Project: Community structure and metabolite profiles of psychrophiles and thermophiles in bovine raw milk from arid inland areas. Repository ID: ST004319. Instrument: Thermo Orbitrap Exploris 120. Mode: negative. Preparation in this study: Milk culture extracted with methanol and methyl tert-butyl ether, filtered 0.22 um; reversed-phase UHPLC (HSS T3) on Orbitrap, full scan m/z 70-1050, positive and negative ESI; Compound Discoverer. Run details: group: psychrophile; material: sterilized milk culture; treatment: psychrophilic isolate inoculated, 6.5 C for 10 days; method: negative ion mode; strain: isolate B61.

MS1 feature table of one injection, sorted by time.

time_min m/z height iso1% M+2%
5.11 101.025 7.9e4 - -
5.11 288.067 3.1e4 - -
5.11 194.897 2.0e4 - -
5.11 116.923 1.7e4 - -
5.11 439.177 1.4e4 - -
5.12 347.990 1.8e4 - -
5.12 501.177 1.6e4 - -
5.12 843.159 3.5e4 - -
5.12 634.111 2.4e4 - -
5.12 154.999 1.6e4 - -
5.13 571.115 6.6e4 - -
5.13 671.040 3.3e4 - -
5.13 478.959 1.8e4 - -
5.13 439.213 1.6e4 - -
5.13 358.224 6.3e4 - -
5.13 118.927 6.3e4 - -
5.13 549.084 3.5e4 - -
5.14 144.067 1.9e4 - -
5.14 353.180 3.7e4 - -
5.14 241.033 1.9e4 - -
5.14 423.182 1.9e4 - -
5.15 505.094 2.1e4 - -
5.15 333.208 2.1e4 - -
5.15 359.227 1.6e4 - -
5.15 195.139 1.5e5 14 -
5.15 118.927 7.0e4 - -
5.15 283.138 3.2e4 - -
5.15 779.147 2.4e4 - -
5.15 276.932 2.2e4 - -
5.15 230.987 1.5e4 - -
5.15 444.193 1.5e4 - -
5.16 259.167 5.7e4 - -
5.16 168.140 2.4e4 - -
5.16 100.926 1.3e4 - -
5.16 391.252 1.3e4 - -
5.16 317.140 4.9e4 - -
5.16 341.180 4.4e4 - -
5.16 466.058 1.5e4 - -
5.16 227.166 1.4e4 - -
5.16 200.859 1.3e4 - -
5.17 198.955 1.5e4 - -
5.17 371.057 7.2e4 25 -
5.17 329.153 1.4e4 - -
5.18 311.133 4.3e4 - -
5.18 223.029 2.3e4 - -
5.18 144.067 1.7e4 - -
5.18 139.004 1.3e4 - -
5.18 427.047 5.9e4 40 -
5.18 533.052 3.1e4 - -
5.18 180.031 1.6e4 - -
5.18 404.105 1.4e4 - -
5.18 594.308 1.4e4 - -
5.18 312.096 1.4e4 - -
5.18 387.970 1.3e4 - -
5.19 558.331 3.4e4 - -
5.19 426.201 2.2e4 - -
5.19 212.057 2.2e4 - -
5.19 162.049 1.4e4 - -
5.19 491.078 3.3e4 - -
5.19 604.337 2.6e4 - -
5.19 182.994 1.6e4 - -
5.20 435.182 2.0e5 26 -
5.20 721.165 4.3e4 - -
5.20 374.255 2.9e4 - -
5.20 327.092 2.6e4 - -
5.20 527.339 1.6e4 - -
5.20 425.198 6.4e4 - -
5.20 544.968 3.0e4 - -
5.20 397.203 1.5e4 - -
5.20 111.009 1.4e4 - -
5.20 200.859 1.4e4 - -
5.21 673.147 6.6e4 25 -
5.21 505.057 5.2e4 28 -
5.21 424.238 1.4e4 - -
5.21 421.166 3.1e4 - -
5.21 773.071 1.7e4 - -
5.21 236.980 1.3e4 - -
5.22 213.096 3.5e4 - -
5.22 907.172 3.0e4 - -
5.22 190.860 1.5e4 - -
5.22 460.271 2.1e4 - -
5.22 258.024 1.6e4 - -
5.22 329.177 1.6e4 - -
5.22 379.216 1.4e4 - -
5.22 130.051 1.4e4 - -
5.22 174.887 1.4e4 - -
5.23 241.181 2.3e4 - -
5.23 477.271 1.4e4 - -
5.23 806.590 1.4e4 - -
5.23 142.999 1.3e4 - -
5.23 350.968 1.3e4 - -
5.23 348.012 1.6e4 - -
5.23 194.897 1.6e4 - -
5.23 290.894 1.4e4 - -
5.23 213.964 1.4e4 - -
5.24 483.068 1.7e4 - -
5.24 170.018 1.5e4 - -
5.24 355.159 1.8e4 - -
5.24 687.387 1.6e4 - -
5.24 467.280 1.5e4 - -
5.24 114.020 1.4e4 - -
5.24 178.903 1.4e4 - -
5.24 166.999 1.4e4 - -
5.24 355.195 4.2e4 - -
5.24 843.159 2.1e4 - -
5.24 297.048 1.9e4 - -
5.24 293.213 1.8e4 - -
5.24 198.005 1.5e4 - -
5.25 321.220 3.7e4 - -
5.25 371.057 3.7e4 - -
5.25 427.033 3.1e4 - -
5.25 671.041 1.8e4 - -
5.25 206.021 1.7e4 - -
5.25 454.052 1.7e4 - -
5.25 356.172 1.5e4 - -
5.25 307.159 6.0e4 - -
5.25 127.898 1.7e4 - -
5.26 673.371 2.5e4 - -
5.26 309.173 1.6e4 - -
5.26 143.050 1.4e4 - -
5.27 437.197 7.7e4 26 -
5.27 698.123 2.1e4 - -
5.27 201.906 1.8e4 - -
5.27 673.482 1.5e4 - -
5.27 226.065 1.4e4 - -
5.27 154.966 1.3e4 - -
5.27 173.958 1.3e4 - -
5.27 635.126 6.3e4 27 -
5.27 735.053 2.7e4 - -
5.28 963.410 3.1e4 - -
5.28 407.247 2.1e4 - -
5.28 312.964 1.3e4 - -
5.28 357.101 2.5e4 - -
5.28 572.346 2.3e4 - -
5.29 459.218 3.1e4 - -
5.29 257.176 3.0e4 - -
5.29 229.181 2.2e4 - -
5.29 383.188 1.7e4 - -
5.29 690.282 1.7e4 - -
5.29 337.016 1.5e4 - -
5.29 404.277 1.5e4 - -
5.29 349.008 1.3e4 - -
5.29 355.224 1.3e4 - -
5.29 785.177 4.3e4 38 -
5.29 377.259 3.3e4 - -
5.29 215.052 2.0e4 - -
5.29 971.184 2.0e4 - -
5.29 341.281 1.6e4 - -
5.29 368.247 1.5e4 - -
5.29 404.105 1.5e4 - -
5.29 633.340 1.4e4 - -
5.30 544.103 2.1e4 - -
5.30 534.140 1.7e4 - -
5.30 476.037 1.5e4 - -
5.30 138.971 1.4e4 - -
5.30 479.019 1.6e4 - -
5.30 227.129 1.4e4 - -
5.30 153.020 4.2e4 - -
5.30 194.894 2.2e4 - -
5.30 114.056 1.5e4 - -
5.30 526.092 1.4e4 - -
5.30 183.989 1.4e4 - -
5.30 278.221 1.4e4 - -
5.30 275.054 1.4e4 - -
5.31 329.180 1.2e5 17 -
5.31 737.159 7.4e4 23 -
5.31 382.036 2.5e4 - -
5.31 461.008 2.3e4 - -
5.31 837.085 1.9e4 - -
5.31 180.989 1.5e4 - -
5.31 271.120 1.9e4 - -
5.31 137.987 1.7e4 - -
5.31 166.999 1.5e4 - -
5.31 199.134 1.4e4 - -
5.32 122.000 1.9e4 - -
5.32 351.035 1.0e5 24 46
5.32 907.171 2.9e4 - -
5.32 378.054 2.5e4 - -
5.32 196.886 1.8e4 - -
5.32 534.006 1.6e4 - -
5.32 327.255 1.4e4 - -
5.33 129.056 1.1e5 - -
5.33 459.009 7.9e4 40 -
5.33 617.110 6.3e4 52 -
5.33 309.154 5.0e4 - -
5.33 475.036 4.0e4 - -
5.33 283.192 3.7e4 - -
5.33 315.058 3.3e4 - -
5.33 441.193 3.0e4 - -
5.33 179.989 2.6e4 - -
5.33 376.858 2.6e4 - -
5.33 673.482 2.5e4 - -
5.33 325.104 2.4e4 - -
5.33 315.255 2.1e4 - -
5.33 538.986 1.6e4 - -
5.33 328.169 1.3e5 - -
5.33 333.136 1.2e5 - -
5.33 558.348 1.1e5 28 -
5.33 553.286 9.7e4 22 -
5.33 685.207 8.0e4 - -
